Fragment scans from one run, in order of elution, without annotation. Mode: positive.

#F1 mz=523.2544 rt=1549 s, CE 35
201.168 : 7; 215.201 : 5; 257.267 : 16; 275.152 : 100; 487.306 : 7;
505.143 : 17

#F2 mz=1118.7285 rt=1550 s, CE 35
429.064 : 48; 580.444 : 70; 701.427 : 97; 707.119 : 43; 829.043 : 81;
910.204 : 35; 920.626 : 27; 1056.951 : 100; 1101.267 : 23

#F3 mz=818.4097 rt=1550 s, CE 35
665.850 : 16; 679.789 : 29; 680.456 : 28; 736.252 : 46; 736.947 : 23;
744.229 : 7; 777.809 : 40; 778.599 : 10; 786.562 : 100; 801.147 : 16

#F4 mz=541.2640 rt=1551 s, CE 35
453.706 : 9; 456.209 : 9; 474.940 : 9; 481.938 : 9; 491.340 : 100;
497.850 : 31; 509.689 : 73; 524.979 : 9; 525.733 : 38; 529.149 : 7

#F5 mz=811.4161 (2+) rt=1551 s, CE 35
666.285 : 13; 680.224 : 51; 680.941 : 20; 722.709 : 12; 736.754 : 100;
737.497 : 34; 788.317 : 14; 793.685 : 11; 1164.630 : 9; 1165.572 : 16

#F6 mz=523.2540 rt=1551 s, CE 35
159.183 : 4; 173.100 : 8; 201.183 : 6; 215.210 : 4; 257.164 : 11;
275.204 : 100; 461.100 : 7; 487.206 : 8; 505.046 : 18

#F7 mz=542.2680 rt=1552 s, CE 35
294.268 : 23; 476.371 : 21; 492.220 : 100; 498.424 : 32; 499.289 : 31;
510.102 : 78; 510.836 : 76; 524.204 : 28; 526.523 : 47; 533.920 : 17

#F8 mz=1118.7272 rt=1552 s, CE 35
391.827 : 74; 582.285 : 32; 624.299 : 28; 694.698 : 35; 776.354 : 52;
794.332 : 100; 869.240 : 77; 908.393 : 79; 1028.927 : 66

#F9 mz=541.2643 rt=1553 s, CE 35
404.813 : 9; 453.728 : 7; 456.230 : 11; 474.901 : 7; 482.085 : 12;
491.391 : 100; 497.931 : 33; 509.714 : 66; 524.596 : 6; 525.714 : 48

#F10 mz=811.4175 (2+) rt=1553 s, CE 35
666.589 : 12; 680.248 : 47; 680.992 : 12; 722.931 : 16; 736.771 : 100;
737.484 : 38; 788.503 : 23; 793.710 : 11; 1165.510 : 20; 1222.575 : 9

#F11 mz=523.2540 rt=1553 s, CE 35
201.152 : 6; 217.135 : 4; 239.282 : 5; 275.160 : 100; 487.130 : 11;
505.058 : 13

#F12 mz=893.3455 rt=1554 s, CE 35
448.310 : 8; 460.209 : 7; 490.108 : 10; 522.260 : 7; 613.184 : 99;
645.209 : 100; 770.245 : 8; 825.174 : 11; 843.139 : 12; 861.136 : 93

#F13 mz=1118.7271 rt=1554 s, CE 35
670.262 : 16; 720.382 : 16; 758.166 : 17; 846.200 : 43; 920.578 : 100;
956.292 : 18; 1086.441 : 92

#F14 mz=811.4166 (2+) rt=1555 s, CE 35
666.331 : 10; 680.207 : 43; 680.951 : 20; 722.786 : 12; 728.094 : 8;
736.746 : 100; 737.569 : 39; 788.516 : 24; 1164.696 : 8; 1165.559 : 17

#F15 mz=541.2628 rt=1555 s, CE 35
404.780 : 6; 456.298 : 13; 482.118 : 8; 489.405 : 5; 491.345 : 100;
497.806 : 34; 509.679 : 69; 525.699 : 42

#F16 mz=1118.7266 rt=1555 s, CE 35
536.181 : 67; 667.273 : 85; 731.939 : 29; 827.591 : 27; 1026.114 : 42;
1100.446 : 100

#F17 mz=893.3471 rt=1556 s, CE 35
448.301 : 6; 490.162 : 9; 595.154 : 6; 613.120 : 100; 645.175 : 95;
738.006 : 5; 770.109 : 9; 825.173 : 11; 843.294 : 15; 861.073 : 67

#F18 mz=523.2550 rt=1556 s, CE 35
239.121 : 7; 275.253 : 100; 299.243 : 6; 361.349 : 9; 426.174 : 10;
443.291 : 6; 449.391 : 5; 487.292 : 7; 504.995 : 23; 514.953 : 5

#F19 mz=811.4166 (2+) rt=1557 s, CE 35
666.410 : 12; 680.263 : 42; 680.871 : 10; 722.966 : 15; 736.395 : 17;
737.027 : 100; 788.437 : 21; 793.762 : 9; 1164.585 : 11; 1165.573 : 18

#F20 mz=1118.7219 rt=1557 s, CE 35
646.416 : 42; 666.728 : 100; 667.587 : 53; 866.194 : 18; 884.366 : 68;
987.744 : 20; 1074.261 : 20; 1090.847 : 21

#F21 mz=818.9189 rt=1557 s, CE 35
666.028 : 18; 680.009 : 46; 722.550 : 13; 736.531 : 74; 737.439 : 8;
777.995 : 48; 786.615 : 100; 787.400 : 16; 800.871 : 10; 801.572 : 18

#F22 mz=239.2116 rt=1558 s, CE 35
133.124 : 52; 159.031 : 36; 193.142 : 61; 197.166 : 30; 198.030 : 31;
203.078 : 34; 209.229 : 40; 211.122 : 71; 221.145 : 100; 222.199 : 49

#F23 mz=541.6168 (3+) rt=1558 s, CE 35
491.556 : 10; 509.850 : 9; 525.895 : 4; 680.383 : 5; 736.807 : 100

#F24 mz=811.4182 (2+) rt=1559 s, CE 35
666.487 : 13; 680.263 : 50; 681.011 : 17; 723.004 : 16; 736.499 : 26;
737.166 : 100; 788.518 : 22; 793.710 : 12; 1165.535 : 16; 1222.620 : 11

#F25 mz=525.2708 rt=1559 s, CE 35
185.198 : 8; 199.242 : 8; 201.118 : 9; 203.123 : 5; 241.287 : 11;
259.209 : 100; 277.295 : 17; 489.313 : 4; 507.079 : 5

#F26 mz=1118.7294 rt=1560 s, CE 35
794.325 : 13; 907.505 : 53; 938.918 : 100; 955.238 : 28; 956.428 : 66;
979.358 : 57; 1060.398 : 95; 1100.534 : 41

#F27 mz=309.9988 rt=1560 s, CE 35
201.949 : 10; 203.965 : 20; 208.159 : 5; 209.080 : 6; 244.057 : 27;
245.171 : 7; 246.064 : 59; 247.102 : 10; 268.016 : 41; 282.003 : 100

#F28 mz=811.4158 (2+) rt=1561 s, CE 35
666.228 : 13; 679.794 : 9; 680.460 : 55; 722.854 : 12; 736.802 : 100;
737.449 : 35; 788.583 : 26; 794.099 : 8; 1165.491 : 20; 1222.504 : 10

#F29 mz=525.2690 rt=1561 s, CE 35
165.140 : 4; 171.152 : 4; 185.196 : 11; 201.242 : 10; 241.198 : 13;
259.207 : 100; 277.264 : 14; 507.253 : 4

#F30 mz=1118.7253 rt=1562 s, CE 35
666.627 : 100; 719.394 : 41; 932.544 : 29; 955.876 : 74

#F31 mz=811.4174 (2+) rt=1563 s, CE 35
666.539 : 17; 679.915 : 15; 680.579 : 53; 722.940 : 20; 736.793 : 100;
737.461 : 40; 788.344 : 20; 789.121 : 11; 1164.664 : 10; 1165.560 : 19

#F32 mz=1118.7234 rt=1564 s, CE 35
646.148 : 12; 670.982 : 21; 675.917 : 22; 850.725 : 22; 989.344 : 32;
999.203 : 9; 1100.237 : 100

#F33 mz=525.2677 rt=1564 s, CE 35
193.223 : 5; 199.124 : 9; 201.186 : 8; 241.264 : 10; 259.317 : 100;
277.230 : 14; 387.087 : 4; 507.179 : 6

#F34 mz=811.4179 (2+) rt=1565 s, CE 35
666.165 : 10; 680.215 : 46; 680.975 : 13; 722.805 : 11; 736.335 : 12;
736.984 : 100; 788.541 : 20; 794.032 : 9; 1165.511 : 20; 1222.610 : 8

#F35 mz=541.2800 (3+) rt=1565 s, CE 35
491.379 : 15; 509.716 : 11; 525.585 : 5; 680.087 : 5; 736.526 : 100

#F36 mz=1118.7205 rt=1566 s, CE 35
593.443 : 13; 938.595 : 27; 1058.820 : 39; 1068.188 : 100

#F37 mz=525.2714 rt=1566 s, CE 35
171.157 : 5; 185.146 : 7; 199.247 : 8; 201.220 : 10; 259.185 : 100;
277.274 : 15; 507.267 : 7

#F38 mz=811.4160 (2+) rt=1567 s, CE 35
666.215 : 9; 680.226 : 57; 680.963 : 17; 722.818 : 11; 736.833 : 100;
737.555 : 29; 788.450 : 25; 1164.507 : 9; 1165.484 : 18; 1166.468 : 9

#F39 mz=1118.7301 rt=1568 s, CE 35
946.298 : 89; 956.629 : 27; 1082.441 : 89; 1085.297 : 100

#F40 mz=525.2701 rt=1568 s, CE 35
171.223 : 4; 185.194 : 6; 201.147 : 9; 241.219 : 10; 259.210 : 100;
277.235 : 11

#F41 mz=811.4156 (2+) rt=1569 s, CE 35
666.402 : 12; 680.394 : 49; 722.938 : 13; 728.129 : 6; 736.946 : 100;
788.516 : 17; 793.657 : 7; 1066.481 : 6; 1164.552 : 6; 1165.500 : 16

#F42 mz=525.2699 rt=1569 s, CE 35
165.150 : 5; 185.196 : 8; 199.236 : 6; 201.172 : 11; 241.295 : 11;
259.212 : 100; 277.243 : 11; 507.198 : 6

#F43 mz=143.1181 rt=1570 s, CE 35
71.069 : 5; 102.011 : 40; 107.071 : 5; 125.025 : 100; 134.126 : 5

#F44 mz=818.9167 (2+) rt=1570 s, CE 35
666.063 : 17; 679.833 : 34; 680.473 : 32; 736.498 : 100; 778.019 : 59;
786.415 : 70; 787.056 : 69; 1065.533 : 18; 1164.462 : 36; 1165.513 : 27

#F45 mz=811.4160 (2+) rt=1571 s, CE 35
666.275 : 12; 680.251 : 61; 680.958 : 17; 722.808 : 15; 736.767 : 100;
737.473 : 36; 788.458 : 28; 793.592 : 11; 1165.568 : 21; 1222.560 : 8

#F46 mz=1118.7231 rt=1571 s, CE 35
504.333 : 64; 734.511 : 23; 837.597 : 100; 938.019 : 43; 955.984 : 29;
956.736 : 48; 980.324 : 25; 1100.351 : 26

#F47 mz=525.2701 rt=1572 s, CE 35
185.210 : 8; 199.239 : 7; 241.271 : 13; 259.302 : 100; 277.215 : 10;
507.219 : 6

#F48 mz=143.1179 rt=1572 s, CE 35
71.082 : 6; 97.129 : 13; 102.069 : 43; 115.150 : 5; 121.988 : 8;
125.121 : 100; 134.145 : 8

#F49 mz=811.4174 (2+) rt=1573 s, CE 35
666.480 : 13; 680.424 : 61; 723.088 : 13; 736.830 : 100; 737.555 : 26;
788.409 : 20; 794.121 : 8; 1165.519 : 19; 1166.562 : 8; 1222.532 : 8

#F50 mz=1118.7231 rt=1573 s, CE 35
956.454 : 100; 1100.654 : 89

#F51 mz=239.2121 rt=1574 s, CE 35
109.983 : 16; 131.104 : 19; 159.073 : 11; 163.161 : 14; 191.230 : 13;
192.962 : 61; 193.990 : 23; 194.979 : 31; 203.253 : 22; 221.172 : 100

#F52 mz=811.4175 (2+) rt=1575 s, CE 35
666.272 : 7; 680.379 : 50; 722.914 : 10; 736.930 : 100; 788.309 : 15;
793.899 : 8; 1066.482 : 7; 1164.596 : 9; 1165.589 : 15; 1222.540 : 8

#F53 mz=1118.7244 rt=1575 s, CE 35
407.545 : 19; 719.150 : 14; 1004.392 : 4; 1100.690 : 100

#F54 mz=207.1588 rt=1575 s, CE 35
133.169 : 49; 145.164 : 31; 151.052 : 100; 189.040 : 5

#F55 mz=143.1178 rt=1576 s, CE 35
97.095 : 12; 102.062 : 39; 107.097 : 6; 121.873 : 8; 124.968 : 100;
134.158 : 7

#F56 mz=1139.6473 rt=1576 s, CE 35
1081.539 : 100; 1121.606 : 37

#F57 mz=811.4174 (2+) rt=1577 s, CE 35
666.141 : 10; 680.252 : 41; 681.024 : 11; 722.950 : 11; 736.908 : 100;
788.479 : 18; 794.009 : 7; 1066.412 : 7; 1164.640 : 7; 1165.530 : 14

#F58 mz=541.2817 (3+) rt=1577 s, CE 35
491.339 : 10; 497.829 : 4; 509.703 : 9; 525.774 : 5; 680.015 : 4;
736.512 : 100

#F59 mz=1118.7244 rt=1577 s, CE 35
394.407 : 50; 824.324 : 88; 863.848 : 22; 924.215 : 46; 934.651 : 6;
1024.793 : 21; 1082.309 : 8; 1086.391 : 100; 1100.587 : 25

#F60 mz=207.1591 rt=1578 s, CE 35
89.057 : 23; 133.146 : 46; 145.039 : 33; 151.163 : 100; 189.198 : 8

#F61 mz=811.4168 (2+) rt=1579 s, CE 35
666.433 : 13; 679.833 : 10; 680.477 : 46; 722.820 : 11; 736.323 : 13;
736.999 : 100; 788.331 : 17; 789.136 : 9; 1165.554 : 15; 1222.536 : 9

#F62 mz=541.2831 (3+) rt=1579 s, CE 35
491.375 : 14; 509.715 : 9; 525.630 : 8; 736.545 : 100

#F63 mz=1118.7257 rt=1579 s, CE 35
524.541 : 58; 528.431 : 53; 1042.809 : 46; 1065.010 : 100; 1100.316 : 33

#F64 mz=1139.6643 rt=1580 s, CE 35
1081.557 : 100; 1082.579 : 5; 1121.552 : 39

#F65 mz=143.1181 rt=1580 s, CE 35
102.035 : 37; 107.145 : 4; 125.081 : 100; 134.111 : 5

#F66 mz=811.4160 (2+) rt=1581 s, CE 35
666.216 : 15; 680.219 : 54; 681.009 : 18; 723.020 : 18; 736.769 : 100;
737.469 : 38; 788.521 : 23; 793.627 : 8; 1164.482 : 9; 1165.578 : 21

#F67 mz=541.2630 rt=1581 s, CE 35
404.724 : 5; 453.795 : 7; 456.401 : 8; 474.685 : 7; 482.158 : 13;
491.486 : 100; 497.953 : 25; 523.302 : 5; 524.783 : 8; 525.623 : 45

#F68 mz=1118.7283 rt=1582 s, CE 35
592.083 : 45; 620.290 : 62; 682.283 : 46; 902.737 : 27; 989.578 : 57;
1053.137 : 100; 1100.538 : 32

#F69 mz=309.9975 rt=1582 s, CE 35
176.944 : 5; 202.002 : 11; 204.055 : 19; 208.130 : 4; 209.186 : 5;
244.081 : 27; 246.103 : 50; 247.158 : 7; 267.923 : 35; 282.078 : 100

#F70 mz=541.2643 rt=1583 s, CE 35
404.707 : 9; 456.349 : 9; 482.032 : 11; 491.393 : 100; 497.708 : 25;
498.390 : 8; 509.675 : 75; 519.522 : 6; 525.637 : 32; 533.314 : 7

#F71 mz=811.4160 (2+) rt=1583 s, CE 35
666.222 : 12; 680.243 : 49; 680.940 : 14; 722.809 : 13; 736.340 : 12;
736.980 : 100; 788.346 : 20; 1066.422 : 9; 1165.465 : 22; 1222.549 : 9

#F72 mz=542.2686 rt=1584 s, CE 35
294.187 : 16; 491.686 : 20; 492.341 : 100; 498.546 : 23; 499.193 : 19;
499.883 : 15; 510.416 : 33; 521.202 : 17; 524.046 : 20; 526.483 : 78

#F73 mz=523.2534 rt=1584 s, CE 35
200.962 : 7; 257.182 : 11; 275.254 : 100; 365.200 : 6; 383.220 : 8;
437.158 : 5; 461.192 : 24; 487.121 : 15; 504.360 : 5; 505.108 : 17

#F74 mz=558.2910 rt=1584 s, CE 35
456.319 : 15; 462.360 : 55; 465.854 : 11; 471.554 : 100; 503.155 : 11;
503.807 : 7; 509.425 : 8; 514.382 : 6; 537.395 : 40; 546.776 : 16

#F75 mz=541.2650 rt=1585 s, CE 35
404.839 : 7; 453.689 : 8; 456.151 : 8; 474.804 : 8; 481.964 : 15;
491.336 : 100; 498.015 : 31; 509.662 : 63; 525.648 : 39; 529.361 : 8

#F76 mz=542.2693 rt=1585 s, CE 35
294.264 : 44; 396.139 : 19; 491.997 : 100; 498.547 : 29; 499.330 : 16;
510.159 : 77; 524.491 : 19; 525.391 : 25; 530.440 : 19; 533.884 : 16

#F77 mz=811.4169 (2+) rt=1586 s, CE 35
666.215 : 10; 680.200 : 54; 680.992 : 17; 722.978 : 13; 736.736 : 100;
737.441 : 28; 788.333 : 17; 789.032 : 9; 1164.576 : 9; 1165.463 : 15

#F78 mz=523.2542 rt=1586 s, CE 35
182.876 : 5; 195.045 : 6; 257.164 : 17; 275.279 : 100; 299.157 : 6;
365.170 : 9; 442.943 : 6; 461.150 : 18; 487.133 : 13; 505.202 : 37

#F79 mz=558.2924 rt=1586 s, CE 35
347.354 : 7; 367.864 : 5; 456.094 : 16; 462.278 : 100; 489.764 : 5;
503.412 : 21; 522.912 : 5; 537.462 : 70; 541.686 : 6; 546.519 : 39

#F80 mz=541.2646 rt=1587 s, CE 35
404.712 : 10; 456.306 : 11; 474.815 : 6; 482.054 : 17; 491.386 : 100;
497.970 : 38; 509.752 : 70; 525.663 : 50; 529.279 : 5; 533.341 : 9

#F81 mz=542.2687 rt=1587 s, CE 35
294.253 : 34; 482.674 : 39; 492.340 : 100; 497.922 : 71; 498.708 : 30;
509.792 : 78; 510.822 : 77; 524.287 : 34; 526.449 : 77; 530.066 : 74

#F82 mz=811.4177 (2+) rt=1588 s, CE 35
666.229 : 13; 680.196 : 52; 680.978 : 19; 722.709 : 12; 736.777 : 100;
737.552 : 37; 788.485 : 24; 1066.473 : 9; 1165.594 : 17; 1222.510 : 9

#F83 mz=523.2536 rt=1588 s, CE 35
189.168 : 10; 275.231 : 100; 383.107 : 8; 437.138 : 8; 439.003 : 10;
443.252 : 7; 461.127 : 15; 479.290 : 13; 487.222 : 9; 505.096 : 31

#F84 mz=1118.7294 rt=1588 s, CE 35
739.438 : 92; 776.433 : 52; 778.268 : 74; 797.148 : 33; 1000.593 : 63;
1075.306 : 100

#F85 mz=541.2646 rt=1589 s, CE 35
404.737 : 6; 456.233 : 10; 481.981 : 11; 491.365 : 100; 497.885 : 27;
509.679 : 77; 524.968 : 7; 525.742 : 37; 529.176 : 8; 533.380 : 6

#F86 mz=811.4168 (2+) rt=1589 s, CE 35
666.516 : 14; 679.781 : 10; 680.497 : 55; 722.960 : 19; 736.835 : 100;
737.547 : 26; 788.491 : 26; 793.690 : 13; 1165.491 : 19; 1222.518 : 8

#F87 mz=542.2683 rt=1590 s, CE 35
405.123 : 20; 454.866 : 26; 482.528 : 17; 491.688 : 40; 492.463 : 100;
497.998 : 17; 510.389 : 26; 511.032 : 17; 524.373 : 22; 526.606 : 54

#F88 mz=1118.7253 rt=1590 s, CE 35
546.425 : 25; 643.425 : 45; 682.466 : 100; 716.164 : 37; 1029.987 : 53;
1082.555 : 78; 1100.510 : 41

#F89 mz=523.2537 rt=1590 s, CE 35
257.065 : 13; 275.079 : 100; 365.156 : 13; 437.290 : 11; 441.176 : 12;
442.971 : 30; 479.407 : 13; 487.404 : 12; 489.035 : 18; 505.331 : 24

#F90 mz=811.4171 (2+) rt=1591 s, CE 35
666.300 : 16; 680.226 : 42; 680.987 : 13; 722.947 : 14; 736.754 : 100;
737.453 : 29; 788.589 : 24; 793.648 : 9; 1165.553 : 16; 1222.541 : 8

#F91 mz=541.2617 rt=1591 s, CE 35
456.379 : 7; 474.700 : 6; 482.116 : 9; 483.714 : 7; 491.350 : 100;
498.074 : 31; 509.722 : 65; 524.973 : 6; 525.629 : 36; 526.235 : 6

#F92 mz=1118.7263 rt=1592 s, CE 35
757.463 : 100; 1020.689 : 38; 1085.969 : 77

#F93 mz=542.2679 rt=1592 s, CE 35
454.554 : 15; 456.308 : 17; 482.779 : 20; 491.882 : 81; 492.495 : 100;
498.589 : 35; 510.195 : 58; 524.225 : 35; 526.335 : 95; 527.001 : 34

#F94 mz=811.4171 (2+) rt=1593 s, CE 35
666.375 : 11; 679.803 : 7; 680.472 : 33; 723.017 : 9; 736.898 : 100;
788.318 : 15; 793.695 : 7; 1066.528 : 6; 1165.587 : 12; 1222.645 : 7

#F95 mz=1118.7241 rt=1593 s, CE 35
430.122 : 15; 571.198 : 100; 575.337 : 25; 993.491 : 10; 1100.688 : 23

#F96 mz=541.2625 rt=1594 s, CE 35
453.688 : 10; 456.349 : 10; 474.708 : 8; 482.150 : 19; 491.369 : 100;
497.697 : 33; 498.390 : 10; 509.656 : 71; 525.627 : 48; 529.239 : 11

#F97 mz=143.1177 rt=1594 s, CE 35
97.097 : 10; 102.026 : 34; 107.121 : 8; 122.018 : 5; 124.952 : 100

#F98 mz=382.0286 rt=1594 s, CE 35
313.935 : 100

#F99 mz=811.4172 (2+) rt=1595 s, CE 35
666.520 : 15; 680.189 : 48; 680.952 : 18; 722.752 : 12; 736.760 : 100;
737.571 : 30; 788.532 : 28; 793.699 : 9; 1165.503 : 19; 1222.531 : 9

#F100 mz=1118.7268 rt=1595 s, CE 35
648.630 : 35; 809.274 : 18; 855.522 : 100; 887.608 : 8; 1031.223 : 68;
1074.431 : 35

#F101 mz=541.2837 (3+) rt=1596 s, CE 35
491.500 : 14; 509.736 : 8; 525.387 : 6; 736.526 : 100

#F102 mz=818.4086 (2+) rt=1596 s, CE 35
665.751 : 16; 680.002 : 83; 687.961 : 17; 736.622 : 85; 778.088 : 56;
786.589 : 100; 800.799 : 20; 1065.434 : 23; 1164.496 : 40; 1165.469 : 18

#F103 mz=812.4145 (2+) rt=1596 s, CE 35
667.446 : 15; 680.543 : 52; 681.428 : 52; 723.974 : 18; 737.299 : 85;
738.145 : 100; 789.406 : 45; 794.640 : 16; 1166.543 : 18; 1167.517 : 17

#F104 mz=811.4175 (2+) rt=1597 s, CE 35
666.297 : 14; 680.380 : 63; 723.008 : 15; 736.775 : 100; 737.469 : 35;
788.490 : 20; 1066.468 : 8; 1164.548 : 10; 1165.568 : 22; 1222.492 : 10

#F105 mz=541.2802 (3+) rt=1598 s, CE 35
491.301 : 12; 497.733 : 4; 509.653 : 10; 525.688 : 5; 680.043 : 5;
736.540 : 100

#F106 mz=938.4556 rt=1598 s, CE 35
564.197 : 25; 596.558 : 30; 758.172 : 100; 776.236 : 49; 783.054 : 12;
832.930 : 35; 870.147 : 20; 894.453 : 35; 902.286 : 15; 903.530 : 91

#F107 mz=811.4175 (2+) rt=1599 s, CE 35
666.321 : 12; 680.191 : 44; 681.078 : 18; 722.811 : 11; 736.779 : 100;
737.427 : 31; 788.341 : 16; 789.126 : 10; 1164.491 : 9; 1165.501 : 20

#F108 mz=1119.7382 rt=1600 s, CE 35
666.976 : 24; 673.722 : 34; 955.131 : 100; 957.171 : 37; 1030.983 : 38

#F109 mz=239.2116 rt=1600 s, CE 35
133.139 : 74; 165.920 : 17; 177.202 : 22; 194.014 : 21; 197.061 : 15;
203.989 : 14; 208.194 : 24; 210.808 : 22; 221.162 : 100; 230.250 : 20

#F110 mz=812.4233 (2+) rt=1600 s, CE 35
666.539 : 9; 667.506 : 11; 680.618 : 28; 681.275 : 31; 736.802 : 27;
737.743 : 100; 738.520 : 15; 789.350 : 19; 1166.515 : 11; 1167.472 : 10

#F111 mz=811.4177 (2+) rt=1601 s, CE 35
666.557 : 12; 680.388 : 42; 722.973 : 10; 736.941 : 100; 788.337 : 13;
789.024 : 7; 793.673 : 7; 1164.540 : 7; 1165.547 : 17; 1222.563 : 8

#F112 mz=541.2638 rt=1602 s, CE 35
404.810 : 6; 456.259 : 10; 482.034 : 14; 483.826 : 7; 491.339 : 100;
492.133 : 5; 497.974 : 29; 509.740 : 84; 525.626 : 47; 529.218 : 6

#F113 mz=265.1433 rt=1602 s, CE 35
167.069 : 26; 202.080 : 64; 205.061 : 21; 206.112 : 27; 219.009 : 46;
223.180 : 22; 237.919 : 100; 247.263 : 54; 248.146 : 28; 249.146 : 22

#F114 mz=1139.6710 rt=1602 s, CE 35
1010.446 : 5; 1081.589 : 100; 1082.698 : 4; 1121.587 : 38

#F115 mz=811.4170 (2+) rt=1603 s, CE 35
666.229 : 16; 680.263 : 56; 680.977 : 18; 722.849 : 15; 736.796 : 100;
737.489 : 41; 788.530 : 26; 793.664 : 14; 1164.490 : 11; 1165.477 : 20

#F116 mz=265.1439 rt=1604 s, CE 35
173.963 : 15; 174.900 : 11; 201.139 : 19; 202.039 : 58; 205.252 : 19;
219.045 : 37; 229.221 : 21; 238.011 : 64; 247.235 : 100; 248.278 : 12

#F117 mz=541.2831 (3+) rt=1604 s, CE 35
491.396 : 12; 497.819 : 4; 509.667 : 9; 525.624 : 5; 679.974 : 5;
736.495 : 100

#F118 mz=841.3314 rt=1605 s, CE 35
626.314 : 21; 647.311 : 4; 652.221 : 34; 669.989 : 6; 684.169 : 100;
765.270 : 4; 791.322 : 7; 805.250 : 24; 809.208 : 66; 823.141 : 12

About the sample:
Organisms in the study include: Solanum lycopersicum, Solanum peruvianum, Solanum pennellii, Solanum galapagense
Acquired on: LTQ-FT (Thermo Fisher Scientific)
Sample: organism: Solanum lycopersicum; cultivar: Furikoma; tissue: fruit
Title: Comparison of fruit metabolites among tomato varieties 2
